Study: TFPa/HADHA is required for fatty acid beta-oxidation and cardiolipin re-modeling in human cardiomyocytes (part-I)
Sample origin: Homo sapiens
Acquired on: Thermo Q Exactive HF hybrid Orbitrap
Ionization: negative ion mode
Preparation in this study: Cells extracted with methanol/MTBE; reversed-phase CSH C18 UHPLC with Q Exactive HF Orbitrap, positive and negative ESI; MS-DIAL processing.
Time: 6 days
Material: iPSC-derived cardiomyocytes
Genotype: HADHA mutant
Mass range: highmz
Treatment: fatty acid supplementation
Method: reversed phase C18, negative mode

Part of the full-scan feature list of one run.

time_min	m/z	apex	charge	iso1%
5.87	1600.060	5.1e4	1	90
5.87	1502.321	4.8e4	-	-
5.87	1213.766	4.7e4	-	-
5.87	1274.887	3.8e4	-	-
5.87	1551.199	3.4e4	1	53
5.87	1321.832	2.6e4	-	-
5.87	1276.886	2.6e4	-	-
5.87	1322.907	1.9e4	-	-
5.87	1477.877	1.8e4	-	-
5.87	1626.072	1.8e4	-	-
5.87	1318.853	1.7e4	-	-
5.87	1388.965	1.6e4	-	-
5.87	1295.821	1.6e4	-	-
5.88	1606.076	2.3e4	-	-
5.89	1516.105	8.6e4	1	109
5.89	1275.889	4.1e4	-	-
5.89	1576.061	2.1e4	-	-
5.90	1459.163	8.5e4	1	95
5.90	1374.084	4.6e4	-	-
5.90	1469.124	4.5e4	-	-
5.90	1466.094	4.0e4	1	106
5.90	1493.109	3.9e4	-	-
5.90	1578.156	3.0e4	-	-
5.90	1214.769	2.9e4	1	57
5.90	1478.315	2.6e4	1	71
5.90	1251.876	2.4e4	-	-
5.90	1423.097	2.4e4	1	114
5.90	1694.235	2.2e4	-	-
5.90	1579.980	2.2e4	-	-
5.90	1389.964	2.1e4	-	-
5.90	1279.997	2.0e4	-	-
5.90	1226.861	1.9e4	-	-
5.90	1382.863	1.7e4	-	-
5.90	1376.090	1.7e4	-	-
5.90	1322.836	1.5e4	-	-
5.90	1644.148	5.9e4	1	108
5.90	1340.950	1.5e4	-	-
5.91	1630.145	1.8e4	1	118
5.91	1289.849	1.7e4	1	82
5.91	1301.088	1.0e5	-	-
5.91	1580.155	9.4e4	1	98
5.91	1592.178	9.2e4	1	51
5.91	1683.235	7.4e4	1	56
5.91	1614.185	5.9e4	-	-
5.91	1568.094	5.6e4	1	131
5.91	1561.211	5.6e4	-	-
5.91	1499.117	5.2e4	-	-
5.91	1373.083	4.9e4	-	-
5.91	1617.200	4.6e4	-	-
5.91	1375.089	2.8e4	-	-
5.91	1670.166	2.6e4	1	114
5.91	1389.846	2.3e4	-	-
5.91	1708.253	2.3e4	1	102
5.91	1605.181	1.8e4	-	-
5.91	1225.861	1.6e4	-	-
5.91	1390.964	1.5e4	1	25
5.92	1413.885	1.2e5	1	78
5.92	1527.185	8.6e4	-	-
5.92	1620.155	5.4e4	-	-
5.92	1668.222	4.3e4	1	115
5.92	1578.279	3.5e4	-	-
5.92	1327.103	2.9e4	-	-
5.92	1388.872	2.2e4	-	-
5.92	1445.124	2.0e4	-	-
5.92	1339.948	1.9e4	-	-
5.92	1604.297	1.7e4	-	-
5.93	1567.180	7.3e4	-	-
5.93	1682.232	6.5e4	-	-
5.93	1616.245	6.5e4	-	-
5.93	1399.866	3.6e4	1	78
5.93	1461.173	9.3e4	1	63
5.93	1277.088	8.7e4	-	-
5.93	1621.161	6.3e4	1	70
5.93	1327.847	5.5e4	1	77
5.93	1582.171	5.2e4	-	-
5.93	1594.132	5.1e4	1	95
5.93	1387.867	3.2e4	-	-
5.93	1641.256	2.5e4	1	139
5.93	1674.161	1.9e4	1	85
5.93	1524.129	1.1e5	1	34
5.93	1576.275	6.6e4	1	89
5.93	1545.110	6.5e4	-	-
5.93	1655.273	5.3e4	1	90
5.93	1528.190	4.7e4	-	-
5.93	1345.115	2.8e4	-	-
5.93	1602.289	2.6e4	1	113
5.93	1685.235	2.5e4	-	-
5.93	1697.253	2.2e4	1	109
5.93	1688.175	2.1e4	1	119
5.93	1253.082	1.7e4	-	-
5.94	1555.213	1.1e5	-	-
5.94	1346.114	3.1e4	-	-
5.94	1623.161	2.7e4	-	-
5.94	1390.842	1.8e4	-	-
5.94	1714.230	1.8e4	-	-
5.94	1251.073	1.7e4	-	-
5.94	1610.193	2.8e4	1	73
5.94	1717.220	1.6e4	-	-
5.94	1618.199	8.9e4	1	98
5.94	1636.205	4.7e4	-	-
5.94	1715.227	2.6e4	-	-
5.95	1466.147	3.9e4	-	-
5.95	1647.234	3.8e4	1	89
5.95	1662.247	3.2e4	-	-
5.95	1612.141	3.2e4	1	90
5.95	1700.206	2.7e4	1	104
5.95	1649.231	2.1e4	-	-
5.96	1565.216	6.8e4	-	-
5.96	1658.236	4.9e4	1	106
5.96	1567.214	4.3e4	-	-
5.96	1644.245	2.5e4	1	110
5.96	1718.187	1.6e4	1	90
5.96	1605.253	8.6e4	-	-
5.96	1650.189	8.2e4	1	104
5.96	1571.139	7.8e4	-	-
5.96	1664.197	6.8e4	1	89
5.96	1596.142	4.3e4	-	-
5.96	1550.136	4.3e4	1	105
5.96	1637.196	3.6e4	-	-
5.96	1497.905	3.4e4	1	79
5.96	1602.175	3.0e4	1	86
5.96	1591.236	2.8e4	1	145
5.96	1561.171	2.5e4	-	-
5.96	1732.193	1.7e4	1	96
5.96	1673.235	1.6e4	1	103
5.96	1601.141	1.6e4	-	-
5.96	1557.936	1.6e4	1	72
5.97	1586.186	8.4e4	1	46
5.97	1667.182	3.5e4	1	83
5.97	1265.846	2.7e4	-	-
5.98	1597.154	5.5e4	-	-
5.99	1631.273	1.0e5	1	102
5.99	1676.207	7.4e4	1	101
5.99	1617.247	7.3e4	1	90
5.99	1690.223	6.1e4	1	87
5.99	1598.140	4.4e4	1	80
5.99	1354.124	3.9e4	1	83
5.99	1562.217	2.8e4	1	141
5.99	1604.186	2.7e4	-	-
5.99	1662.191	2.1e4	1	124
5.99	1699.268	2.1e4	1	94
5.99	1713.278	1.6e4	1	82
5.99	1266.850	1.5e4	-	-
5.99	1607.246	4.0e4	-	-
5.99	1577.156	3.0e4	-	-
5.99	1380.135	1.6e4	1	75
5.99	1725.274	2.7e4	1	99
5.99	1720.220	1.6e4	-	-
6.00	1612.197	8.1e4	1	57
6.00	1606.253	6.7e4	-	-
6.00	1628.214	3.5e4	1	99
6.00	1739.294	1.9e4	1	90
6.00	1643.260	1.2e5	1	87
6.00	1567.187	8.3e4	-	-
6.00	1642.246	5.1e4	-	-
6.00	1518.076	3.6e4	1	92
6.01	1660.287	4.6e4	-	-
6.01	1615.118	3.3e4	-	-
6.01	1528.156	3.3e4	-	-
6.01	1688.203	2.8e4	-	-
6.01	1648.204	2.0e4	1	93
6.01	1500.128	2.0e4	1	65
6.02	1659.296	1.0e5	-	-
6.02	1553.197	1.0e5	1	99
6.02	1521.109	8.2e4	-	-
6.02	1526.153	6.2e4	1	90
6.02	1396.134	5.4e4	1	88
6.02	1508.105	4.3e4	1	92
6.02	1586.112	3.8e4	1	150
6.02	1719.230	3.5e4	-	-
6.02	1552.163	3.4e4	-	-
6.02	1479.985	2.8e4	-	-
6.03	1624.247	1.7e4	-	-
6.04	1714.145	2.7e4	1	101
6.04	1556.403	2.4e4	1	109
6.04	1628.188	2.0e4	-	-
6.04	1557.358	2.0e4	1	40
6.04	1625.151	9.9e4	-	-
6.04	1716.241	9.2e4	1	108
6.04	1345.113	5.1e4	1	110
6.04	1415.094	4.9e4	1	96
6.04	1563.107	4.3e4	-	-
6.04	1529.193	4.2e4	-	-
6.04	1487.128	3.7e4	-	-
6.04	1381.956	3.4e4	1	92
6.04	1534.121	3.1e4	1	135
6.04	1568.151	2.8e4	-	-
6.04	1303.101	2.6e4	1	67
6.04	1619.153	2.0e4	-	-
6.04	1668.260	2.0e4	-	-
6.04	1267.869	2.0e4	1	77
6.04	1557.932	1.6e4	-	-
6.06	1502.155	5.0e4	1	97
6.06	1702.221	1.2e5	-	-
6.06	1624.139	9.7e4	-	-
6.06	1626.157	5.5e4	1	49
6.06	1484.106	4.7e4	1	97
6.06	1689.210	3.2e4	-	-
6.06	1616.116	2.4e4	-	-
6.06	1587.226	2.3e4	-	-
6.06	1707.155	2.2e4	-	-
6.06	1669.260	2.3e4	-	-
6.07	1646.235	1.2e5	1	103
6.07	1663.250	6.7e4	-	-
6.07	1269.083	3.4e4	1	96
6.07	1706.154	2.3e4	-	-
6.07	1721.177	2.0e4	-	-
6.09	1728.240	2.9e4	1	114
6.09	1743.258	2.0e4	1	78
6.09	1606.189	1.9e4	1	74
6.09	1277.845	1.8e4	1	68
6.09	1670.266	1.8e4	-	-
6.09	1708.159	1.6e4	-	-
6.09	1686.264	2.5e4	1	114
6.09	1667.170	2.1e4	-	-
6.09	1590.162	1.1e5	1	50
6.09	1642.138	3.1e4	1	65
6.09	1598.151	2.7e4	-	-
6.09	1366.081	2.5e4	-	-
6.09	1528.135	2.1e4	-	-
6.09	1652.184	2.1e4	1	40
6.09	1435.093	1.9e4	1	61
6.09	1630.231	1.8e4	-	-
6.09	1672.261	1.8e4	1	100
6.09	1632.195	1.8e4	-	-
6.09	1479.167	1.6e4	-	-
6.09	1574.137	5.2e4	1	89
6.09	1742.257	2.1e4	-	-
6.09	1570.127	1.8e4	1	91
6.10	1593.198	1.8e4	-	-
6.10	1591.136	5.9e4	-	-
6.10	1600.158	4.0e4	-	-
6.10	1530.200	3.6e4	-	-
6.10	1471.091	3.5e4	-	-
6.10	1469.074	2.9e4	-	-
6.10	1365.078	2.4e4	-	-
6.10	1592.099	2.3e4	1	77
6.10	1656.130	2.2e4	1	72
6.10	1599.150	2.0e4	-	-
6.10	1670.154	2.0e4	1	73
6.10	1596.168	1.8e4	-	-
6.10	1446.092	6.6e4	1	95
6.10	1210.805	2.8e4	1	59
6.10	1657.141	1.6e4	1	62
6.11	1535.181	5.5e4	-	-
6.11	1614.170	7.2e4	1	91
6.11	1470.090	3.8e4	-	-
6.11	1542.076	1.9e4	1	111
6.11	1517.177	1.1e5	1	37
6.11	1536.093	5.2e4	1	88
6.11	1598.174	3.3e4	1	85
6.11	1623.178	3.3e4	-	-
6.11	1617.144	3.0e4	1	60
6.11	1601.157	3.0e4	1	67
6.11	1518.082	2.8e4	-	-
6.11	1468.073	2.8e4	-	-
6.11	1434.090	2.2e4	-	-
6.11	1478.114	1.7e4	-	-
6.11	1682.153	1.6e4	1	83
6.12	1480.119	3.9e4	1	75
6.12	1633.208	1.7e4	-	-
6.12	1579.068	3.0e4	-	-
6.12	1569.094	1.8e4	-	-
6.13	1648.190	3.1e4	-	-
6.13	1570.073	2.4e4	1	87
6.13	1576.079	1.9e4	1	121
6.13	1544.094	4.7e4	1	103
6.13	1622.173	3.3e4	-	-
6.13	1562.077	1.9e4	-	-
6.13	1568.091	1.7e4	-	-
6.14	1550.194	8.5e4	1	106
6.14	1605.090	4.2e4	-	-
6.14	1649.195	3.0e4	-	-
6.14	1578.069	2.7e4	-	-
6.14	1482.116	2.4e4	-	-
6.14	1610.094	2.4e4	1	105
6.14	1505.113	2.3e4	-	-
6.14	1632.207	1.7e4	-	-
6.14	1603.104	4.9e4	-	-
6.14	1334.099	4.2e4	-	-
6.14	1563.225	3.6e4	1	83
6.14	1641.189	2.7e4	1	62
6.14	1583.086	2.2e4	1	74
6.14	1678.092	2.1e4	1	93
6.16	1610.108	2.1e4	-	-
6.16	1483.102	1.6e4	-	-
6.16	1596.089	7.8e4	1	78
6.16	1569.201	6.4e4	1	41
6.16	1588.082	6.0e4	-	-
6.16	1604.095	5.1e4	-	-
6.16	1469.118	4.9e4	1	53
6.16	1602.104	4.7e4	-	-
6.16	1400.100	4.2e4	-	-
6.16	1576.204	3.8e4	1	80
6.16	1335.103	3.7e4	-	-
6.16	1591.180	3.2e4	-	-
6.16	1280.087	2.8e4	1	105
6.16	1498.900	2.6e4	-	-
6.16	1461.108	7.6e4	1	50
6.16	1555.220	3.6e4	1	93
6.16	1365.964	1.7e4	1	73
6.17	1511.134	2.1e4	-	-
6.17	1503.128	4.0e4	1	99
6.17	1557.225	1.8e4	-	-
6.18	1598.078	3.2e4	-	-
6.18	1379.990	2.8e4	-	-
6.18	1490.338	2.4e4	1	98
6.18	1499.306	2.4e4	-	-
6.18	1505.202	2.3e4	-	-
6.18	1401.105	2.2e4	-	-
6.18	1348.114	1.9e4	1	129
6.18	1460.107	7.3e4	-	-
6.18	1537.137	6.0e4	-	-
6.18	1391.091	5.7e4	1	87
6.18	1592.201	5.6e4	-	-
6.18	1510.195	5.0e4	1	43
6.18	1399.093	3.7e4	-	-
6.18	1580.083	3.3e4	-	-
6.18	1498.348	3.1e4	1	93
6.18	1586.213	2.6e4	-	-
6.18	1486.119	2.6e4	-	-
6.18	1244.872	1.7e4	-	-
6.18	1302.108	1.6e4	-	-
6.18	1251.875	1.5e4	-	-
6.19	1478.880	4.8e4	-	-
6.19	1384.866	5.4e4	-	-
6.19	1294.104	2.6e4	1	106
6.20	1519.141	1.0e5	-	-
6.20	1536.131	7.3e4	-	-
6.20	1584.197	6.3e4	1	99
6.20	1589.085	5.4e4	1	44
6.20	1594.099	4.9e4	1	85
6.20	1303.112	1.8e4	1	38
6.20	1599.085	1.8e4	-	-
6.20	1671.091	1.7e4	-	-
6.20	1243.870	1.6e4	-	-
6.21	1540.122	1.1e5	-	-
6.21	1463.862	1.1e5	1	81
6.21	1511.119	1.7e4	-	-
6.21	1670.093	1.6e4	-	-
6.22	1403.838	6.2e4	1	86
6.22	1541.136	5.8e4	1	151
6.22	1543.214	4.8e4	1	113
6.22	1449.845	4.4e4	1	61
6.22	1587.124	2.2e4	-	-
6.22	1417.856	9.4e4	1	89
6.22	1477.877	6.1e4	-	-
6.22	1601.164	2.8e4	-	-
6.22	1622.108	2.7e4	1	115
6.22	1479.878	2.0e4	-	-
6.22	1425.114	2.0e4	-	-
6.23	1575.246	6.8e4	1	107
6.23	1451.859	6.0e4	1	62
6.23	1562.152	4.2e4	1	72
6.23	1628.117	3.9e4	1	90
6.23	1606.085	3.7e4	1	75
6.23	1423.827	3.4e4	1	61
6.23	1594.221	2.6e4	-	-
6.23	1394.818	2.4e4	-	-
6.23	1609.111	2.1e4	-	-
6.23	1636.116	1.9e4	1	113
6.23	1331.817	1.8e4	1	74
6.23	1662.133	1.5e4	1	71
6.23	1437.846	8.1e4	1	70
6.23	1391.840	7.1e4	1	71
6.23	1377.825	4.9e4	1	89
6.23	1632.102	3.3e4	1	62
6.23	1552.232	2.7e4	-	-
6.23	1427.816	2.6e4	1	78
6.23	1553.142	2.5e4	-	-
6.23	1480.853	1.6e4	1	52
6.24	1610.274	7.8e4	-	-
6.24	1576.155	2.6e4	-	-
6.24	1600.168	2.6e4	-	-
6.24	1426.117	2.2e4	-	-
6.24	1613.084	1.9e4	-	-
6.24	1692.279	1.7e4	-	-
6.24	1430.803	1.6e4	1	78
6.24	1580.143	1.1e5	1	108
6.24	1583.248	5.0e4	1	85
6.24	1664.135	1.9e4	-	-
6.24	1622.155	1.6e4	-	-
6.24	1570.236	1.6e4	-	-
6.25	1609.268	7.2e4	-	-
6.25	1611.280	4.0e4	1	36
6.25	1211.750	2.6e4	1	60
6.25	1601.267	2.4e4	1	123
6.25	1553.226	2.1e4	-	-
6.25	1623.135	1.7e4	-	-
6.25	1691.277	1.6e4	-	-
6.25	1361.869	2.3e4	1	79
6.25	1586.249	2.0e4	-	-
6.27	1585.268	3.2e4	1	71
6.30	1667.123	1.5e4	-	-
6.30	1568.212	2.7e4	-	-
6.30	1574.147	1.2e5	1	76
6.30	1572.133	1.1e5	-	-
6.30	1596.127	5.6e4	1	91
6.30	1641.109	3.5e4	1	78
6.30	1662.141	2.9e4	-	-
